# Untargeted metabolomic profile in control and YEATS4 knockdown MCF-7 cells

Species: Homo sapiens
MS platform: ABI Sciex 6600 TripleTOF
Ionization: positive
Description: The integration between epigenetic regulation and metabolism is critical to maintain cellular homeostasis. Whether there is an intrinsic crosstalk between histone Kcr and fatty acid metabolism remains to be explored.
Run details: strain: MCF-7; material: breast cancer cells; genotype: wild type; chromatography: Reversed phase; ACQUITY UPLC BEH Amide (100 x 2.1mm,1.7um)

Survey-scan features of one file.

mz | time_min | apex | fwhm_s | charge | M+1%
603.560 | 2.90 | 1.5e3 | 7 | - | -
222.087 | 2.91 | 7.0e3 | 3 | - | -
174.081 | 2.91 | 6.9e3 | 3 | - | -
623.527 | 2.91 | 5.7e3 | 3 | 1 | 51
575.526 | 2.91 | 5.4e3 | 3 | 1 | 49
176.080 | 2.91 | 4.5e3 | 3 | - | -
600.337 | 2.91 | 3.2e3 | 3 | 1 | 40
575.344 | 2.91 | 2.9e3 | 3 | - | -
263.153 | 2.91 | 2.2e3 | 3 | - | -
450.315 | 2.91 | 1.8e3 | 3 | - | -
494.838 | 2.91 | 1.6e3 | 3 | - | -
414.338 | 2.91 | 1.5e3 | 5 | - | -
902.613 | 2.91 | 1.4e3 | 3 | - | -
836.578 | 2.91 | 1.3e3 | 19 | 1 | 52
599.525 | 2.92 | 4.6e3 | 3 | 1 | 38
572.322 | 2.92 | 2.1e3 | 4 | 1 | 29
597.512 | 2.92 | 2.1e3 | 3 | 1 | 32
526.314 | 2.92 | 1.6e3 | 3 | - | -
497.078 | 2.93 | 3.2e3 | 5 | 1 | 9
400.295 | 2.93 | 3.0e3 | 6 | - | -
416.354 | 2.93 | 2.6e3 | 7 | 1 | 35
493.394 | 2.94 | 2.8e3 | 5 | - | -
487.125 | 2.95 | 2.6e3 | 4 | - | -
86.067 | 2.95 | 2.5e3 | 3 | - | -
128.074 | 2.96 | 6.2e3 | 3 | - | -
155.086 | 2.96 | 4.9e3 | 3 | - | -
491.381 | 2.96 | 2.5e3 | 4 | - | -
74.933 | 2.96 | 2.5e3 | 9 | - | -
472.115 | 2.96 | 2.4e3 | 3 | 1 | 27
121.043 | 2.96 | 2.0e3 | 2 | - | -
100.078 | 2.96 | 1.3e3 | 7 | - | -
164.062 | 2.97 | 5.9e3 | 3 | - | -
490.312 | 2.97 | 4.9e3 | 2 | - | -
462.316 | 2.97 | 3.4e3 | 3 | 1 | 28
546.306 | 2.97 | 2.8e3 | 3 | - | -
223.052 | 2.97 | 2.4e3 | 3 | - | -
518.283 | 2.97 | 2.3e3 | 3 | - | -
191.969 | 2.97 | 2.2e3 | 2 | - | -
245.104 | 2.97 | 2.1e3 | 5 | - | -
503.316 | 2.97 | 1.9e3 | 6 | - | -
224.074 | 2.97 | 1.7e3 | 21 | - | -
318.313 | 2.97 | 1.6e3 | 3 | - | -
266.099 | 2.99 | 5.4e3 | 8 | 1 | 12
208.141 | 2.99 | 4.1e3 | 3 | - | -
144.106 | 2.99 | 3.9e3 | 3 | - | -
298.108 | 2.99 | 2.2e3 | 5 | - | -
190.114 | 2.99 | 2.0e3 | 3 | - | -
316.296 | 2.99 | 1.9e3 | 4 | - | -
127.101 | 2.99 | 1.6e3 | 4 | - | -
237.205 | 2.99 | 1.4e3 | 37 | - | -
124.090 | 3.00 | 6.7e3 | 27 | - | -
167.087 | 3.00 | 4.1e3 | 40 | - | -
549.509 | 3.00 | 3.8e3 | 3 | 1 | 36
466.310 | 3.00 | 3.6e3 | 7 | 1 | 26
478.312 | 3.00 | 3.5e3 | 3 | - | -
145.081 | 3.00 | 2.9e3 | 18 | - | -
210.141 | 3.00 | 2.2e3 | 8 | - | -
547.493 | 3.00 | 1.8e3 | 3 | 1 | 37
228.062 | 3.00 | 1.3e3 | 3 | - | -
476.294 | 3.01 | 6.0e3 | 3 | 1 | 22
436.299 | 3.01 | 3.7e3 | 4 | 1 | 22
111.058 | 3.01 | 3.2e3 | 39 | - | -
492.262 | 3.01 | 2.5e3 | 3 | - | -
217.114 | 3.01 | 2.4e3 | 30 | - | -
313.287 | 3.01 | 1.6e3 | 4 | - | -
247.154 | 3.02 | 1.1e4 | 4 | 1 | 17
188.077 | 3.02 | 4.2e3 | 4 | 1 | 11
388.321 | 3.02 | 3.7e3 | 5 | 1 | 25
174.108 | 3.02 | 1.9e3 | 20 | - | -
386.305 | 3.02 | 1.8e3 | 6 | 1 | 32
263.106 | 3.02 | 1.3e3 | 38 | - | -
474.278 | 3.03 | 2.4e3 | 6 | 1 | 24
376.274 | 3.03 | 2.1e3 | 4 | - | -
490.245 | 3.03 | 1.3e3 | 3 | - | -
123.059 | 3.05 | 5.0e3 | 26 | - | -
130.069 | 3.05 | 3.3e3 | 8 | - | -
112.053 | 3.05 | 2.6e3 | 4 | - | -
440.295 | 3.05 | 1.4e3 | 7 | - | -
293.065 | 3.06 | 1.5e3 | 4 | - | -
152.062 | 3.06 | 1.5e3 | 4 | - | -
218.100 | 3.07 | 3.1e3 | 18 | 1 | 17
320.109 | 3.07 | 1.5e3 | 4 | - | -
144.070 | 3.08 | 1.2e4 | 4 | - | -
150.060 | 3.08 | 5.8e3 | 24 | - | -
231.179 | 3.08 | 4.9e3 | 6 | 1 | 15
426.279 | 3.08 | 4.7e3 | 6 | 1 | 20
192.075 | 3.08 | 4.6e3 | 4 | - | -
146.067 | 3.08 | 3.1e3 | 4 | - | -
236.042 | 3.08 | 2.4e3 | 4 | - | -
312.031 | 3.08 | 1.9e3 | 3 | - | -
133.036 | 3.08 | 1.7e3 | 4 | - | -
230.024 | 3.09 | 3.3e3 | 4 | - | -
148.047 | 3.11 | 8.3e3 | 4 | - | -
152.075 | 3.13 | 4.1e3 | 4 | 1 | 11
286.212 | 3.13 | 3.1e3 | 5 | 1 | 21
254.127 | 3.13 | 1.9e3 | 6 | 1 | 18
360.288 | 3.14 | 3.2e3 | 4 | 1 | 28
266.122 | 3.14 | 2.6e3 | 7 | 1 | 18
249.136 | 3.14 | 2.0e3 | 4 | - | -
295.176 | 3.14 | 1.5e3 | 5 | 1 | 17
358.273 | 3.17 | 2.5e3 | 5 | 1 | 23
89.044 | 3.17 | 1.4e3 | 4 | - | -
274.212 | 3.21 | 9.4e3 | 5 | - | -
275.153 | 3.21 | 8.5e3 | 4 | 1 | 16
180.985 | 3.21 | 4.5e3 | 33 | - | -
208.177 | 3.21 | 1.9e3 | 13 | - | -
112.054 | 3.22 | 1.1e4 | 4 | - | -
228.107 | 3.22 | 1.9e3 | 4 | - | -
250.089 | 3.22 | 1.8e3 | 4 | - | -
455.208 | 3.22 | 1.7e3 | 3 | - | -
447.244 | 3.24 | 5.5e3 | 3 | 1 | 23
469.229 | 3.24 | 2.4e3 | 3 | - | -
492.305 | 3.24 | 1.7e3 | 3 | 1 | 24
262.991 | 3.25 | 3.0e3 | 34 | - | -
159.001 | 3.26 | 2.2e3 | 13 | - | -
402.221 | 3.27 | 1.3e3 | 4 | 1 | 27
254.112 | 3.28 | 4.3e3 | 3 | 1 | 15
302.208 | 3.28 | 1.3e3 | 4 | - | -
377.161 | 3.30 | 3.3e3 | 4 | 1 | 31
266.118 | 3.30 | 2.9e3 | 14 | - | -
107.052 | 3.31 | 1.9e3 | 11 | - | -
124.028 | 3.32 | 5.9e3 | 13 | - | -
393.302 | 3.32 | 1.4e3 | 6 | - | -
317.123 | 3.33 | 1.1e4 | 3 | 1 | 14
120.084 | 3.33 | 2.9e3 | 3 | - | -
333.097 | 3.33 | 2.9e3 | 3 | 1 | 18
340.199 | 3.33 | 2.5e3 | 3 | - | -
277.128 | 3.33 | 1.3e3 | 3 | 1 | 17
272.196 | 3.34 | 3.2e3 | 4 | - | -
332.256 | 3.35 | 7.3e3 | 4 | - | -
233.137 | 3.35 | 1.9e3 | 4 | - | -
243.080 | 3.38 | 1.8e3 | 4 | - | -
260.967 | 3.38 | 1.4e3 | 25 | - | -
119.039 | 3.39 | 3.2e3 | 8 | - | -
201.119 | 3.39 | 2.9e3 | 4 | - | -
127.101 | 3.40 | 1.2e4 | 6 | 1 | 8
575.149 | 3.40 | 8.0e3 | 3 | 1 | 27
159.033 | 3.40 | 7.7e3 | 5 | 1 | 8
367.070 | 3.40 | 6.3e3 | 5 | 1 | 17
302.208 | 3.40 | 5.7e3 | 3 | - | -
537.190 | 3.40 | 4.4e3 | 3 | - | -
395.195 | 3.40 | 4.3e3 | 5 | 1 | 19
404.158 | 3.40 | 2.4e3 | 6 | 1 | 25
110.038 | 3.40 | 2.2e3 | 3 | - | -
330.240 | 3.40 | 2.2e3 | 4 | 1 | 20
314.158 | 3.40 | 1.9e3 | 5 | 1 | 23
566.287 | 3.40 | 1.6e3 | 3 | - | -
357.202 | 3.40 | 1.4e3 | 5 | - | -
328.152 | 3.41 | 5.3e3 | 5 | 1 | 16
80.052 | 3.42 | 2.0e3 | 3 | - | -
82.055 | 3.42 | 1.8e3 | 37 | - | -
180.108 | 3.44 | 2.9e3 | 3 | - | -
274.284 | 3.44 | 1.4e3 | 3 | - | -
83.000 | 3.45 | 2.3e3 | 7 | - | -
314.104 | 3.47 | 2.6e3 | 4 | - | -
208.177 | 3.47 | 1.9e3 | 11 | - | -
296.968 | 3.47 | 1.5e3 | 28 | - | -
129.106 | 3.48 | 2.6e3 | 6 | - | -
243.143 | 3.48 | 2.2e3 | 4 | - | -
338.981 | 3.49 | 6.8e3 | 29 | - | -
414.970 | 3.49 | 4.1e3 | 24 | - | -
442.137 | 3.49 | 4.0e3 | 4 | 1 | 18
135.034 | 3.51 | 1.3e4 | 4 | - | -
250.034 | 3.51 | 5.1e3 | 4 | - | -
257.977 | 3.51 | 2.2e3 | 28 | - | -
214.961 | 3.52 | 5.4e3 | 25 | 1 | 6
110.038 | 3.52 | 3.5e3 | 4 | - | -
296.160 | 3.52 | 2.8e3 | 4 | 1 | 21
303.117 | 3.52 | 1.7e3 | 4 | 1 | 19
182.085 | 3.52 | 1.3e3 | 4 | - | -
241.997 | 3.52 | 1.3e3 | 25 | - | -
627.212 | 3.52 | 1.3e3 | 3 | - | -
158.159 | 3.53 | 1.5e3 | 5 | - | -
323.002 | 3.54 | 1.7e3 | 28 | 1 | 26
753.480 | 3.54 | 1.6e3 | 4 | 1 | 46
146.032 | 3.55 | 8.2e3 | 4 | - | -
124.028 | 3.55 | 6.5e3 | 7 | - | -
258.180 | 3.55 | 5.5e3 | 4 | 1 | 13
240.996 | 3.55 | 5.4e3 | 26 | - | -
157.022 | 3.55 | 3.8e3 | 34 | - | -
210.117 | 3.55 | 3.8e3 | 4 | - | -
170.123 | 3.55 | 3.8e3 | 4 | - | -
188.135 | 3.55 | 1.5e3 | 4 | - | -
134.031 | 3.56 | 2.8e3 | 4 | - | -
419.334 | 3.56 | 1.8e3 | 3 | 1 | 36
102.971 | 3.56 | 1.7e3 | 27 | - | -
88.024 | 3.56 | 1.4e3 | 6 | - | -
160.081 | 3.58 | 5.1e3 | 4 | 1 | 16
368.992 | 3.58 | 1.6e3 | 4 | - | -
286.986 | 3.59 | 6.5e3 | 3 | - | -
223.116 | 3.59 | 2.9e3 | 3 | - | -
120.083 | 3.59 | 2.0e3 | 9 | - | -
666.459 | 3.59 | 1.9e3 | 3 | 1 | 38
752.394 | 3.60 | 2.2e3 | 3 | - | -
166.092 | 3.60 | 1.3e3 | 4 | - | -
144.070 | 3.61 | 1.2e4 | 3 | - | -
266.099 | 3.61 | 7.8e3 | 8 | 1 | 13
241.008 | 3.61 | 7.3e3 | 14 | - | -
235.102 | 3.61 | 3.7e3 | 8 | 1 | 15
284.109 | 3.61 | 3.2e3 | 10 | - | -
